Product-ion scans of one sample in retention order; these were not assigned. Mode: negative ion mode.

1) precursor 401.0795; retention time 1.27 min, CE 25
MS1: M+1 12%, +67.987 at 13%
112.9849 100
164.9271 11
174.9558 14
180.9714 11
187.9304 9
215.8054 14
248.9023 15
264.8731 13
264.9383 11
293.9491 8
313.0993 35
325.8973 9
331.1104 67
357.0887 50

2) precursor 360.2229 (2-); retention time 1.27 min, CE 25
91.8847 4
136.6616 4
204.7361 4
213.7324 15
288.4455 4
329.7398 5
360.2232 100
580.7148 5

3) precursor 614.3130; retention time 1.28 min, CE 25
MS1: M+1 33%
160.1880 19
217.9577 21
301.2191 100
549.9308 19
554.2879 36

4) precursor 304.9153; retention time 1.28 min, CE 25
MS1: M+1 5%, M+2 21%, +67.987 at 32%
146.9607 17
174.9559 100
304.9147 4

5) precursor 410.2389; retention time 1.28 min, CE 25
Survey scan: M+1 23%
145.9003 4
270.8789 5
274.9039 6
325.1855 8
410.2383 100

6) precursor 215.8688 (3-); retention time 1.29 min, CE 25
125.8726 100
157.8627 92
180.1718 4
213.6459 11
215.8663 4
220.4249 4
364.8005 5
450.9461 4

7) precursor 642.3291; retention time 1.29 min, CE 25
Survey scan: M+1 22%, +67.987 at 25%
171.1045 100
234.9572 87
393.9822 85
529.0186 90

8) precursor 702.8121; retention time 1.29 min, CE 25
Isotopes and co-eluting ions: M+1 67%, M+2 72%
112.9854 100
202.9671 64
294.8894 70
304.9175 92
320.9948 55
333.8279 61
351.2759 57
362.8731 76
612.0402 61

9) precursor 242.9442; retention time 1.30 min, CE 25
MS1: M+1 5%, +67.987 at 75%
146.9608 28
174.9559 100

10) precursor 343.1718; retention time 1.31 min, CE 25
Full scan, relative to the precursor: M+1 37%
77.0803 5
87.8954 7
119.0496 13
138.9282 11
146.9384 10
174.9566 9
184.9503 5
206.9160 19
211.1129 22
223.1147 7
274.9054 7
310.6656 6
310.7055 5
343.1716 100

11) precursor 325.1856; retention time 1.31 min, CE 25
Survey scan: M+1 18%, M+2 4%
174.9563 1
189.0081 1
325.1855 100

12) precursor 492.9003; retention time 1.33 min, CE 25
164.9268 31
174.9562 56
245.9190 27
288.9379 100
294.8866 46
347.3976 27
447.2368 37

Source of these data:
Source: Homo sapiens
Instrument: ABI Sciex 6600 TripleTOF
Genotype: circLARP2 knockout
Material: Cultured cells
Strain: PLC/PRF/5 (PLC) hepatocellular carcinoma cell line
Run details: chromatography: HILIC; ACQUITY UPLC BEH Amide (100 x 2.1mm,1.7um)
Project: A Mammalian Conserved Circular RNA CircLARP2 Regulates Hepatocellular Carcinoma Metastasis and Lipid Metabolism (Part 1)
